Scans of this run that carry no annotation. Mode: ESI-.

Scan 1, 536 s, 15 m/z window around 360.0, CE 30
tall: m/z 146.96 174.95
medium: m/z 57.03 87.01 118.96 130.98 132.98 158.98 160.98 181.00 209.00 220.93 234.94 276.92 288.94 310.96 338.95 353.34
short: m/z 180.97 248.92 266.93 280.95

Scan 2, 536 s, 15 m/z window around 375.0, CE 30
tall: m/z 146.96 174.95
medium: m/z 118.97 304.91
short: m/z 59.01 87.01 130.98 196.94 236.91 255.23 264.90 266.94 313.22 341.22 369.21

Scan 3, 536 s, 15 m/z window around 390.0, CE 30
tall: m/z 130.98 146.96 174.95 264.90
medium: m/z 57.03 59.01 87.01 97.06 102.99 117.00 118.97 132.98 160.98 164.93 232.95 234.94 236.91 250.92 325.18 341.25 369.25 385.19

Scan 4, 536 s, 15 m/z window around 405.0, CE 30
tall: m/z 130.98 146.96 174.95
medium: m/z 57.03 87.01 102.99 118.96 132.98 148.96 158.98 160.98 164.93 220.93 248.92 274.96 276.92 278.92 288.94
short: m/z 117.00 131.98 246.96 250.92

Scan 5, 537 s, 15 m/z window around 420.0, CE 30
tall: m/z 146.96 174.96
medium: m/z 130.98 132.98 160.98 276.92 304.91
short: m/z 87.01 118.96 158.98 164.93 220.93 248.92 288.94

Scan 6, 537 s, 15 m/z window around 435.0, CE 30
tall: m/z 146.96 174.95
medium: m/z 304.91
short: m/z 118.96 264.90

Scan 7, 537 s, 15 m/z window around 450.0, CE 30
tall: m/z 146.96 174.96
medium: m/z 57.03 59.01 74.02 83.05 87.01 97.06 99.04 102.99 113.06 130.98 224.97 234.94 236.91 264.90 278.92 325.19 338.87 338.96 354.93 382.86

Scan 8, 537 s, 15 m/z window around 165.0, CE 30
tall: m/z 68.99 102.99 130.98
medium: m/z 104.99 131.98 132.98
short: m/z 86.99 103.99 118.96

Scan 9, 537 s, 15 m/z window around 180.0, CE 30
tall: m/z 118.96 146.96
short: m/z 174.95

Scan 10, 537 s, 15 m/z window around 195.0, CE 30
tall: m/z 160.98 168.96
medium: m/z 57.03 59.01 61.99 87.01 108.99 118.96 123.01 132.98 150.99 152.97 154.95 155.11 166.98 169.96 182.98 191.11
short: m/z 73.03 125.10 181.00 186.97

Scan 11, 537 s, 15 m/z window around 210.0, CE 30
tall: m/z 168.96 182.98
medium: m/z 144.01 196.99 197.99 204.03 207.01
short: m/z 57.03 59.01 93.03 102.99 169.96 170.96 180.97 183.98 184.97 188.97 200.99 207.14

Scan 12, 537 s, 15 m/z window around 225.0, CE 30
tall: m/z 196.99
medium: m/z 130.98 132.98 146.96 152.97 158.98 166.98 180.96 194.98 197.99
short: m/z 68.99 102.99 112.98 118.96 160.98 198.99

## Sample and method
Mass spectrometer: Thermo Q Exactive Orbitrap
Method: negative ion mode, C18 reversed phase
Run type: standard
Material: small molecule standard mixes
Sample: sample source: standards (STD); pulldowngroup: standards; chromatography: Reversed phase; Thermo Hypersil GOLD aQ C18 (100 x 2.1mm,1.9um)
Title: The native small molecule interaction landscape of transcription factors and essential enzymes in E. coli
